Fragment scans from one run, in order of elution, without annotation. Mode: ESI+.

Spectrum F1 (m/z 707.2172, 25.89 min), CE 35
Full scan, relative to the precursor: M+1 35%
INTERMEDIATE (10-40%): m/z 207.2199 320.9960 351.1219
DOMINANT (above 40% of base peak): m/z 339.1518 369.0636

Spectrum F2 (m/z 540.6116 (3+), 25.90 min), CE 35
INTERMEDIATE (10-40%): m/z 269.2941 328.3482 337.0903 341.0839 347.2669 365.1522 379.3017 427.2161 445.5244 459.9311 491.0991 492.1392 503.9104 510.1780 587.1747 1137.1235
DOMINANT (above 40% of base peak): m/z 455.3215 736.6645

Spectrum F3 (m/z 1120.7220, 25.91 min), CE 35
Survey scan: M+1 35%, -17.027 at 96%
MINOR (below 10%): m/z 982.8025
INTERMEDIATE (10-40%): m/z 422.1037 624.2266 638.7068 690.6792 778.1246 781.6882 796.3810 829.5122 889.8147 958.4773 971.7842 1007.6936 1009.7379 1010.5659 1074.0822
DOMINANT (above 40% of base peak): m/z 1062.7584 1093.7922

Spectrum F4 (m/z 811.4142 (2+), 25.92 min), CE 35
MINOR (below 10%): m/z 680.9332 727.5963 793.3099 793.9749 801.7596 1065.5332 1066.5105 1221.5928 1222.6417
INTERMEDIATE (10-40%): m/z 666.0715 722.6254 737.3751 787.8874 788.5641 1164.5344 1165.5552
DOMINANT (above 40% of base peak): m/z 680.1205 736.6107

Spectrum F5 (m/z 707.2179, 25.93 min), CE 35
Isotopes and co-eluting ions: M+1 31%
MINOR (below 10%): m/z 321.1793 595.3782
INTERMEDIATE (10-40%): m/z 207.1774 351.0947
DOMINANT (above 40% of base peak): m/z 339.1748 369.1122

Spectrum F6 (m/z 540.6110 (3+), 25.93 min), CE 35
INTERMEDIATE (10-40%): m/z 341.2913 365.3527 387.2103 395.3598 443.2056 453.1633 471.0763 471.8922 476.3240 896.3279
DOMINANT (above 40% of base peak): m/z 312.2408 353.4109 378.1242 455.2583 497.4893 513.1258 523.2026 534.7578

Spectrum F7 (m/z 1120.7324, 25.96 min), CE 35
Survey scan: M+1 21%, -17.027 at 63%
INTERMEDIATE (10-40%): m/z 702.4341 798.5613 890.0387
DOMINANT (above 40% of base peak): m/z 510.9122 633.8538 674.5555 765.3204 785.9045 922.7107 948.4659 964.6600 966.8677 989.8811 1007.8345 1010.7173 1049.4623 1084.2621 1095.0679

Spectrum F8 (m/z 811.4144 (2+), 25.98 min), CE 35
MINOR (below 10%): m/z 727.7922 788.9409 1065.5273 1066.5266 1221.6514 1222.5391
INTERMEDIATE (10-40%): m/z 666.1081 680.9750 722.6307 737.4997 788.2110 793.5547 1164.5686 1165.5913
DOMINANT (above 40% of base peak): m/z 680.0888 736.6407

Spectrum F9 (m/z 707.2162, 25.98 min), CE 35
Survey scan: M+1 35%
MINOR (below 10%): m/z 595.4135 671.1995 688.3447 689.4484
INTERMEDIATE (10-40%): m/z 207.2200 321.2722 350.9456
DOMINANT (above 40% of base peak): m/z 339.0869 369.1855

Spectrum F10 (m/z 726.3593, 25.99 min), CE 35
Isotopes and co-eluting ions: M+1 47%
INTERMEDIATE (10-40%): m/z 334.1048 377.3671 541.3187 564.3987 596.6953 609.0429 613.4383 614.1901 630.4307 652.5311 686.2079 691.3630 707.5648
DOMINANT (above 40% of base peak): m/z 445.2286 627.7566 628.3595 640.3928 708.3303

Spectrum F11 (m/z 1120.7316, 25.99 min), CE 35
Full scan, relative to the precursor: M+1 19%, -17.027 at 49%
INTERMEDIATE (10-40%): m/z 377.4512 488.5226 634.1428 734.0516 751.4216 878.3289 958.1516 1070.0643 1077.8606 1084.2932 1102.1984
DOMINANT (above 40% of base peak): m/z 811.0063 890.0636 926.3911 990.1735 1007.4315 1030.0647 1093.6315

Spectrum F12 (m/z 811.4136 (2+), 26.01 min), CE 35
MINOR (below 10%): m/z 723.4207 788.8950 793.2144 794.0097 1065.5529 1066.5366 1166.6362 1221.6821 1222.6321
INTERMEDIATE (10-40%): m/z 666.1074 679.8303 680.5499 722.7407 737.4839 788.1901 1164.6077 1165.5378
DOMINANT (above 40% of base peak): m/z 736.6795

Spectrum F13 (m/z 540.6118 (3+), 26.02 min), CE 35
MINOR (below 10%): m/z 409.9648 476.2607 505.3100 523.4285 556.0687 722.3605 937.7903 1020.1116
INTERMEDIATE (10-40%): m/z 249.4000 458.4245 471.1699 491.4834 509.6132 526.0196 574.2304 679.7583 680.4683
DOMINANT (above 40% of base peak): m/z 736.7175

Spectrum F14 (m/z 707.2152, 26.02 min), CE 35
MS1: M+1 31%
MINOR (below 10%): m/z 545.2964
INTERMEDIATE (10-40%): m/z 207.1781 321.2037 351.1046 595.4604
DOMINANT (above 40% of base peak): m/z 339.1428 369.0485

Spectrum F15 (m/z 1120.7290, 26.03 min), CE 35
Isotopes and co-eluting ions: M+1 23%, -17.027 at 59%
INTERMEDIATE (10-40%): m/z 574.9926 707.5186 778.2622 835.6074 870.0359 877.9973 889.7555 922.2819 944.5131 967.0131 1052.1118 1077.8816
DOMINANT (above 40% of base peak): m/z 464.2578 989.9747 1010.7600 1093.6123 1094.7500 1102.0327

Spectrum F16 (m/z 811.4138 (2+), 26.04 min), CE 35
MINOR (below 10%): m/z 680.9807 727.7745 788.9909 793.6380 802.0845 1065.4756 1066.5389 1221.5679 1222.6106
INTERMEDIATE (10-40%): m/z 666.0913 722.6365 737.4124 788.1063 1164.5746 1165.5548
DOMINANT (above 40% of base peak): m/z 680.0901 736.6008

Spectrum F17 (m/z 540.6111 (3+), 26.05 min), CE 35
INTERMEDIATE (10-40%): m/z 181.9465 309.9744 318.1439 393.5824 408.1062 409.1998 419.3677 459.1330 472.0251 481.8129 485.3210 494.9395
DOMINANT (above 40% of base peak): m/z 334.0851 484.6797 497.2216 512.2018 528.7912 736.4675

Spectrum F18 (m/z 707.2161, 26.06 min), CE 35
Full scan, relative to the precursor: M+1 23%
MINOR (below 10%): m/z 321.1294 671.1692
INTERMEDIATE (10-40%): m/z 207.1556 351.1799 595.5817
DOMINANT (above 40% of base peak): m/z 339.1983 369.1318

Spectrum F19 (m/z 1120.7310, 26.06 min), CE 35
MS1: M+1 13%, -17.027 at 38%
INTERMEDIATE (10-40%): m/z 702.5414 716.6625 765.2905 816.4514 1002.4070 1010.2578 1023.8901 1045.0791 1077.8005 1088.0542 1090.7043
DOMINANT (above 40% of base peak): m/z 545.7248 990.0720 1007.5895 1093.3340 1094.0200 1100.8359 1102.8168

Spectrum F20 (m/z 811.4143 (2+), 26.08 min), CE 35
MINOR (below 10%): m/z 680.9269 727.7463 793.2120 801.6642 1065.5034 1066.5452 1221.7083
INTERMEDIATE (10-40%): m/z 666.1859 722.7034 737.4313 788.1070 1164.5603 1165.5952
DOMINANT (above 40% of base peak): m/z 680.1031 736.6257

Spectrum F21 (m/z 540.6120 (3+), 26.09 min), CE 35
INTERMEDIATE (10-40%): m/z 280.2734 321.2897 412.2506 460.9594 497.4155 505.4803 509.2289 512.3605 523.3406 532.0059
DOMINANT (above 40% of base peak): m/z 301.8800 327.4279 358.8899 479.9649 489.4034 510.3172 522.2032 736.5173

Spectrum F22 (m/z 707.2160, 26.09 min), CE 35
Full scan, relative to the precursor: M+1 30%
MINOR (below 10%): m/z 320.8957 544.4929
INTERMEDIATE (10-40%): m/z 207.0659 351.1329 595.4927
DOMINANT (above 40% of base peak): m/z 339.0527 369.0967

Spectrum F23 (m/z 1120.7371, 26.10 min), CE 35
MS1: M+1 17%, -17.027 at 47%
INTERMEDIATE (10-40%): m/z 570.5924 654.6628 747.4744 777.8473 790.0447 875.6665 879.6293 904.1810 992.6318 994.4612 1007.5494 1010.6611 1062.1809 1090.5200 1093.4719 1098.3247 1102.1733
DOMINANT (above 40% of base peak): m/z 989.9203

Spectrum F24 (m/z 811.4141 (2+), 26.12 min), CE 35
MINOR (below 10%): m/z 728.5087 793.2729 794.0117 801.7608 994.4346 1065.5715 1166.6567 1221.5688 1222.6033
INTERMEDIATE (10-40%): m/z 666.1680 680.8666 722.7403 788.2063 1164.5404 1165.5779
DOMINANT (above 40% of base peak): m/z 680.1468 736.2943 736.9874

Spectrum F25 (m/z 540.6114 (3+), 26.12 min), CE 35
INTERMEDIATE (10-40%): m/z 161.0994 333.8727 383.3792 406.4140 419.4611 442.9495 448.9102 461.1876 471.8637 482.9162 493.9688 495.1551 497.2510 628.3289 697.6595
DOMINANT (above 40% of base peak): m/z 310.2697 522.4828 736.4888

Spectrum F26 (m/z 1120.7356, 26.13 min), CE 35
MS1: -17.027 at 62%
INTERMEDIATE (10-40%): m/z 654.9507 666.2751 799.3430 810.8467 863.6807 878.0486 879.5145 948.6522 990.3535 994.5597 1014.8455 1018.3486 1102.1932
DOMINANT (above 40% of base peak): m/z 768.4291 1007.6206 1010.6689 1062.9269 1093.7163

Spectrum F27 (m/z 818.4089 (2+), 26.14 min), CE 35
MINOR (below 10%): m/z 472.2762 571.4019 722.3294 801.9302 994.6264 1358.6501
INTERMEDIATE (10-40%): m/z 666.0519 744.6522 777.8047 778.5173 801.1707 1065.5166 1165.6155 1221.3818
DOMINANT (above 40% of base peak): m/z 680.0093 736.5012 786.6118 1164.5537

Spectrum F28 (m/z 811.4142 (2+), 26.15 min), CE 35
MINOR (below 10%): m/z 665.8446 666.6491 727.7878 793.1754 793.9846 801.7087 1065.5198 1066.4832 1221.6257 1222.5771
INTERMEDIATE (10-40%): m/z 679.8658 680.6287 722.6843 737.5760 788.1663 1164.5410 1165.5044
DOMINANT (above 40% of base peak): m/z 736.6295

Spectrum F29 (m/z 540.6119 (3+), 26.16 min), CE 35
MINOR (below 10%): m/z 271.1678 431.5101 437.4976 464.8082
INTERMEDIATE (10-40%): m/z 231.9954 410.2538 449.2633 471.2640 478.4936 494.0534 496.2208 497.9594
DOMINANT (above 40% of base peak): m/z 364.4012 451.3271 452.8151 522.0887 736.1782

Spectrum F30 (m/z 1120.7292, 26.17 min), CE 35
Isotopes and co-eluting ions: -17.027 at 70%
INTERMEDIATE (10-40%): m/z 545.8994 734.4595 777.9527 796.4516 879.7866 884.4191 896.4027 922.3619 965.0150 1076.4071 1077.6223 1079.5447 1086.4609
DOMINANT (above 40% of base peak): m/z 835.4065 912.5897 1011.0254 1080.9634 1093.7585

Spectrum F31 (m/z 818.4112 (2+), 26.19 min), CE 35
MINOR (below 10%): m/z 442.0071 571.3561 687.6249 722.4284 1066.5225 1358.5470
INTERMEDIATE (10-40%): m/z 666.0703 744.5314 777.7782 778.5475 801.0602 1065.5093 1164.5308 1165.6610 1221.5370
DOMINANT (above 40% of base peak): m/z 680.0045 736.5449 786.6121

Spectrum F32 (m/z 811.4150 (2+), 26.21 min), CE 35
MINOR (below 10%): m/z 727.7125 788.9808 793.2391 793.9446 801.8211 994.4536 1065.5718 1166.6787 1221.6180
INTERMEDIATE (10-40%): m/z 666.1249 679.8350 680.4781 722.7394 737.5019 788.1881 1164.5181 1165.5590
DOMINANT (above 40% of base peak): m/z 736.5914

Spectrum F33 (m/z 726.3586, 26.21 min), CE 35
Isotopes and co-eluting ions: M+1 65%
INTERMEDIATE (10-40%): m/z 315.3516 472.4736 564.2940 568.5930 581.5700 590.7969 597.3265 602.3735 614.7160 676.5674 690.2910
DOMINANT (above 40% of base peak): m/z 563.0567 596.4449 609.3802 612.6287 628.4825 644.7333 708.1627

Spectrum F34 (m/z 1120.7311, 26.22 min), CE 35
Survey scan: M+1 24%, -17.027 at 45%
INTERMEDIATE (10-40%): m/z 665.9277 666.9401 670.3021 765.8714 826.5450 835.4396 888.3893 912.5854 940.3153 1046.5087 1077.9070
DOMINANT (above 40% of base peak): m/z 581.2452 612.3684 964.7156 994.5300 1007.6360 1009.7152 1080.3794

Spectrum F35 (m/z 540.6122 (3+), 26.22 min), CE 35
MINOR (below 10%): m/z 327.3805 331.3333 355.3345 438.1934 463.1349 471.7922 514.4860 555.5293
INTERMEDIATE (10-40%): m/z 206.0305 270.9988 301.3246 399.6788 409.2797 427.1072 524.0654 579.3387
DOMINANT (above 40% of base peak): m/z 522.2484 736.6080

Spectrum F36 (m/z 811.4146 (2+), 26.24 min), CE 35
MINOR (below 10%): m/z 665.7749 666.6032 727.7431 787.8489 793.1496 793.9618 1065.4303 1066.5000 1221.6147 1222.6394
INTERMEDIATE (10-40%): m/z 679.8824 680.5479 722.6920 737.5479 788.5757 1164.6057 1165.5909
DOMINANT (above 40% of base peak): m/z 736.6862

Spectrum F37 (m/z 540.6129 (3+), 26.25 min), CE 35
MINOR (below 10%): m/z 453.8984
INTERMEDIATE (10-40%): m/z 184.3552 309.7870 338.1970 378.4846 410.2368 419.4993 433.2299 443.3766 467.2599 495.0657 496.0966 522.2072 523.3517 558.9140 750.0374 942.4998
DOMINANT (above 40% of base peak): m/z 525.5507

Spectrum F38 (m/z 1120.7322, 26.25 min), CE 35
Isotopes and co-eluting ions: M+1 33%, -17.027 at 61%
INTERMEDIATE (10-40%): m/z 604.8654 654.2850 722.2666 728.1107 801.5861 854.5001 878.1837 926.4467 973.6313 992.1667 994.8514 1007.3352 1077.9436 1090.3108
DOMINANT (above 40% of base peak): m/z 890.0841 990.1274 1010.7606 1093.7759

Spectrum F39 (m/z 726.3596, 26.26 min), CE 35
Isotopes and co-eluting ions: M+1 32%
INTERMEDIATE (10-40%): m/z 242.1277 413.1480 433.9174 518.7538 571.7715 578.9592 596.0933 609.3455 624.2855 628.2446 643.9323 664.2401 679.6158 689.9631 693.2614
DOMINANT (above 40% of base peak): m/z 513.6068 707.5977 708.3734

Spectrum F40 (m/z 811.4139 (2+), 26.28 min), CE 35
MINOR (below 10%): m/z 665.8405 666.5914 722.3641 723.1081 787.8610 793.3058 801.5822 1065.3997 1066.4067 1221.6396 1222.5608
INTERMEDIATE (10-40%): m/z 679.8148 680.5280 737.5433 788.5805 1164.5698 1165.6155
DOMINANT (above 40% of base peak): m/z 736.6286

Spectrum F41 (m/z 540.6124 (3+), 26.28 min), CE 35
MINOR (below 10%): m/z 237.1334 344.3780 396.1270 397.2895 407.0743 454.4636 713.4874 1065.5487
INTERMEDIATE (10-40%): m/z 446.6756 477.4551 494.2142 499.0474 509.5058 516.9044 522.0115 522.9490 524.0490
DOMINANT (above 40% of base peak): m/z 736.5153

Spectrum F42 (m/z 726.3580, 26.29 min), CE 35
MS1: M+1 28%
INTERMEDIATE (10-40%): m/z 315.1094 390.4763 397.4362 554.0634 554.8328 564.2791 613.6768 680.6335 716.7592
DOMINANT (above 40% of base peak): m/z 515.5089 590.3204 596.1281 609.2539 627.4676 645.6285 653.8151 707.7217 712.6642

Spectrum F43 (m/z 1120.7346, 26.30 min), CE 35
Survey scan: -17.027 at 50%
INTERMEDIATE (10-40%): m/z 654.6573 691.3013 778.9776 798.5585 802.5688 854.4247 874.0750 879.7081 890.0323 908.5076 963.7042 1007.9446 1010.6080 1036.6912 1077.8395 1090.6333 1102.2175
DOMINANT (above 40% of base peak): m/z 1093.7756

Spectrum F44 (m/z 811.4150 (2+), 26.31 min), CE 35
MINOR (below 10%): m/z 666.5714 788.8778 793.5392 1065.4180 1066.5416 1166.5972 1221.6300 1222.6196
INTERMEDIATE (10-40%): m/z 681.0225 722.7211 737.4534 788.2528 1164.6638 1165.6331
DOMINANT (above 40% of base peak): m/z 680.2114 736.6721

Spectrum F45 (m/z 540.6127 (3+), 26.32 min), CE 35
INTERMEDIATE (10-40%): m/z 159.0710 301.2722 329.1825 392.7291 402.1158 526.2274 1160.7814
DOMINANT (above 40% of base peak): m/z 296.4014 309.8511 450.1124 451.8582 514.9493 520.8618 522.5156 524.5974 736.3552 1136.5492

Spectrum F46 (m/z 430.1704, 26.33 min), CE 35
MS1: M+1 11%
MINOR (below 10%): m/z 127.0364 137.1399 145.0891 187.1928 212.1367 229.8658
INTERMEDIATE (10-40%): m/z 161.1236 207.0425 248.1222 249.0236 266.0658 359.1773 394.8426
DOMINANT (above 40% of base peak): m/z 189.1306 231.0738 255.1622 273.1712 377.0696

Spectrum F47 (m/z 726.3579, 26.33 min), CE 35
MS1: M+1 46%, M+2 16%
INTERMEDIATE (10-40%): m/z 333.1705 473.9302 511.3851 515.5251 564.3268 567.8854 603.3438 608.2540 627.1371 662.4055 693.9695 707.6842 708.4677
DOMINANT (above 40% of base peak): m/z 596.6957 609.0692 669.5370 685.8384 693.2584

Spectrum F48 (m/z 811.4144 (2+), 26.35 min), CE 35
MINOR (below 10%): m/z 722.3646 723.1553 727.9183 787.8522 793.1996 794.1198 1065.4829 1066.4214 1221.6573 1222.7375
INTERMEDIATE (10-40%): m/z 666.0520 680.9988 737.4529 788.6180 1164.5908 1165.5745
DOMINANT (above 40% of base peak): m/z 680.1754 736.6342

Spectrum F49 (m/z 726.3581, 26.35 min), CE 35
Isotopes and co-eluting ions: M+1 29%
INTERMEDIATE (10-40%): m/z 597.3009 627.3417 646.8056 709.5281
DOMINANT (above 40% of base peak): m/z 371.2756 467.9847 469.9796 471.8973 525.7866 564.5714 609.3114 614.2098 625.9981 628.5294 653.3800 660.9898 707.4565 708.2128

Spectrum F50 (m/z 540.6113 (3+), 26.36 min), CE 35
MINOR (below 10%): m/z 311.1646 522.4855 664.0115
INTERMEDIATE (10-40%): m/z 393.6028 404.0969 411.3113 412.4724 487.6526 505.3088 509.1481 523.3312 751.1950
DOMINANT (above 40% of base peak): m/z 370.9285 482.0521 808.2670

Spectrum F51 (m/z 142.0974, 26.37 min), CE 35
INTERMEDIATE (10-40%): m/z 114.1071
DOMINANT (above 40% of base peak): m/z 98.1022 124.1553 125.1131

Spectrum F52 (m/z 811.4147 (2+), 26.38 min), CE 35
MINOR (below 10%): m/z 666.1060 681.0125 728.1702 788.9512 793.6208 801.9129 1065.5050 1221.6139 1222.6588
INTERMEDIATE (10-40%): m/z 722.7330 737.5160 788.1684 1164.5669 1165.6184
DOMINANT (above 40% of base peak): m/z 680.1063 736.6410

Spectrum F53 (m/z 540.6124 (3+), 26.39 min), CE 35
MINOR (below 10%): m/z 317.3760 324.6689 431.3128 448.4065
INTERMEDIATE (10-40%): m/z 341.0114 377.8751 408.5680 422.5466 455.2735 494.8804 497.2119 517.0251 550.4414
DOMINANT (above 40% of base peak): m/z 405.4106 522.4435 736.0695

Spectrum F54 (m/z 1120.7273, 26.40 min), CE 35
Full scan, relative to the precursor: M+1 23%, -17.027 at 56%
INTERMEDIATE (10-40%): m/z 505.2404 544.2442 565.0015 566.2748 878.0575 889.8461 948.8605 964.7549 972.4779 990.2717 1007.6147 1008.3008 1054.2604
DOMINANT (above 40% of base peak): m/z 679.0973 903.7668 994.6982 1093.7161 1097.4170

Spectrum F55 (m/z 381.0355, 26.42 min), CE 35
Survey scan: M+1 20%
INTERMEDIATE (10-40%): m/z 311.9571
DOMINANT (above 40% of base peak): m/z 312.9506

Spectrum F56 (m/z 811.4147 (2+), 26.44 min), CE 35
MINOR (below 10%): m/z 666.8615 793.1362 794.0739 801.6848 1066.4861 1166.6232 1221.5179 1222.5330
INTERMEDIATE (10-40%): m/z 666.0193 722.7109 788.1863 1065.4868 1164.4888 1165.6033
DOMINANT (above 40% of base peak): m/z 679.8549 680.5378 736.3337 737.0414

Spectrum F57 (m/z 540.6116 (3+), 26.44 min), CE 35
INTERMEDIATE (10-40%): m/z 327.1617 352.3577 523.1211 738.0507 1091.6111
DOMINANT (above 40% of base peak): m/z 176.0896 258.8416 309.7955 312.9830 379.2640 421.1124 442.4750 446.3507 477.8057 481.8060 483.0280 485.9072 490.1046

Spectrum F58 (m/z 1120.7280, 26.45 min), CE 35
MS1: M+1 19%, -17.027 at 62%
INTERMEDIATE (10-40%): m/z 542.2552 609.0637 762.1754 796.6171 878.2058 878.9478 908.6791 964.0808 966.7115 1002.7983 1062.9738 1066.3433
DOMINANT (above 40% of base peak): m/z 869.3593 973.3563 989.9504 1007.6727 1010.5829 1093.8341

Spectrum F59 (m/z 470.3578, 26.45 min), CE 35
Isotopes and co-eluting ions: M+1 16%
INTERMEDIATE (10-40%): m/z 206.7619 260.0905 372.9219 377.2640 397.8858 402.1638 403.0177 420.9304 429.7198 434.1545 438.2421 438.8788
DOMINANT (above 40% of base peak): m/z 383.6870 429.0721 452.3520 453.3582 460.7143 461.7657

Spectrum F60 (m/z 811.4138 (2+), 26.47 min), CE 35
MINOR (below 10%): m/z 681.0075 727.6746 788.9875 793.6762 801.6949 1065.4550 1066.5334 1221.6427 1222.6324
INTERMEDIATE (10-40%): m/z 666.1488 722.6796 737.4382 788.1325 1164.5662 1165.6431
DOMINANT (above 40% of base peak): m/z 680.0937 736.6490

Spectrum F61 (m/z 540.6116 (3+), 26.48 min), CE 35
INTERMEDIATE (10-40%): m/z 226.9575 300.4579 352.1976 355.1567 361.2101 395.2231 398.5134 449.2974 466.7435 483.2714 491.3519
DOMINANT (above 40% of base peak): m/z 291.4172 394.4134 443.2299 453.5980 522.6019 523.4308 662.8237

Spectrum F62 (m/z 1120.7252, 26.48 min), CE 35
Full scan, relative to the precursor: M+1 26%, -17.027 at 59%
INTERMEDIATE (10-40%): m/z 508.5839 722.5464 765.4325 778.7607 826.9137 842.9304 865.6543 870.3909 878.1470 890.2889 948.5125 953.5974 964.4568 1077.7603 1103.0426
DOMINANT (above 40% of base peak): m/z 1010.4823 1089.3323 1093.7467

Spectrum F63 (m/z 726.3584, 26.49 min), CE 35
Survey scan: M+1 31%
INTERMEDIATE (10-40%): m/z 259.2552 333.3688 334.3492 362.3502 414.4547 482.2037 487.2104 507.9240 586.9913 597.7531 607.0480 613.5652 627.1324 628.2393 645.1017 666.8131 693.6769
DOMINANT (above 40% of base peak): m/z 708.3464

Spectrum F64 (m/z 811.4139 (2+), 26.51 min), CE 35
MINOR (below 10%): m/z 665.7836 666.5064 727.6901 793.2471 794.0590 801.7652 1065.5043 1165.5680 1221.5337 1222.6156
INTERMEDIATE (10-40%): m/z 680.9536 722.6036 737.4346 788.1378 1164.5359
DOMINANT (above 40% of base peak): m/z 680.1130 736.6357

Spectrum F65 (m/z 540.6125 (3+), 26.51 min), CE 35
MINOR (below 10%): m/z 341.3481 426.3840 497.4076 523.1298 679.7677
INTERMEDIATE (10-40%): m/z 342.9611 405.1967 464.5514 491.1442 512.0715 519.1943 755.6270
DOMINANT (above 40% of base peak): m/z 736.4846

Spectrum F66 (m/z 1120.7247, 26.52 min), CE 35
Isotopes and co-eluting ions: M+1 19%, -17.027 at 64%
INTERMEDIATE (10-40%): m/z 552.1218 654.3943 738.7534 765.5668 793.4615 863.7607 938.5852 957.9442
DOMINANT (above 40% of base peak): m/z 512.1535 778.0469 821.4935 905.2499 909.8287 964.6653 1007.5756 1008.2319 1060.5178 1093.6909

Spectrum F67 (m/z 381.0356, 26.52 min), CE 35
INTERMEDIATE (10-40%): m/z 312.0121
DOMINANT (above 40% of base peak): m/z 313.0098

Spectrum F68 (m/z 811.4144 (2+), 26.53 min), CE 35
MINOR (below 10%): m/z 665.8453 666.5869 787.8376 793.0784 793.9837 801.7606 1065.4724 1066.5103 1221.6746
INTERMEDIATE (10-40%): m/z 679.8098 680.5385 722.6779 737.4769 788.5776 1164.6062 1165.6213
DOMINANT (above 40% of base peak): m/z 736.5766

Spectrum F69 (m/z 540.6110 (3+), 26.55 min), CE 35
INTERMEDIATE (10-40%): m/z 334.2975 388.9009 394.3816 396.4373 398.1520 436.7458 450.1489 471.9385 488.3635 495.2169 521.8802 600.1677 625.2591 736.5521
DOMINANT (above 40% of base peak): m/z 484.4760 489.1616 497.6415 515.5867

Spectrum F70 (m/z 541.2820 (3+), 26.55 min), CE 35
MINOR (below 10%): m/z 491.5864 737.5136
DOMINANT (above 40% of base peak): m/z 736.7440

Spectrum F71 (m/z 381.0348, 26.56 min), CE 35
INTERMEDIATE (10-40%): m/z 311.9697
DOMINANT (above 40% of base peak): m/z 312.9802

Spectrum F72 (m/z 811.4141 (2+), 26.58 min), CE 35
MINOR (below 10%): m/z 680.9706 722.6694 728.4848 738.0762 788.9890 793.7560 1065.5725 1066.5370 1221.5438 1222.6156
INTERMEDIATE (10-40%): m/z 666.1901 737.4404 788.1804 1164.5894 1165.6135
DOMINANT (above 40% of base peak): m/z 680.1423 736.6942

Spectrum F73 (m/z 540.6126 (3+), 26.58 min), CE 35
MINOR (below 10%): m/z 327.2893
INTERMEDIATE (10-40%): m/z 255.9995 260.9878 326.3160 370.1367 391.4583 411.4094 413.0118 452.3981 475.8136 486.2412 503.0027 516.7601 519.3617 522.1230 626.4629
DOMINANT (above 40% of base peak): m/z 582.9841 736.4501

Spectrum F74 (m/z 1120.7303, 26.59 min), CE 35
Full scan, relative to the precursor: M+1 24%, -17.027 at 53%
INTERMEDIATE (10-40%): m/z 459.3990 631.4096 651.6370 751.4131 757.7209 778.1124 863.4651 877.6544 889.6884 912.6321 913.3832 994.4795 1022.5553
DOMINANT (above 40% of base peak): m/z 765.4423 879.4794 990.0520 1010.3931 1093.6417

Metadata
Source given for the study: Brassica oleracea var. capitata
Mass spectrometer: LTQ-FT (Thermo Fisher Scientific)
This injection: organism: Brassica oleracea var. capitata; cultivar: Satsukiou; tissue: leaf
Study: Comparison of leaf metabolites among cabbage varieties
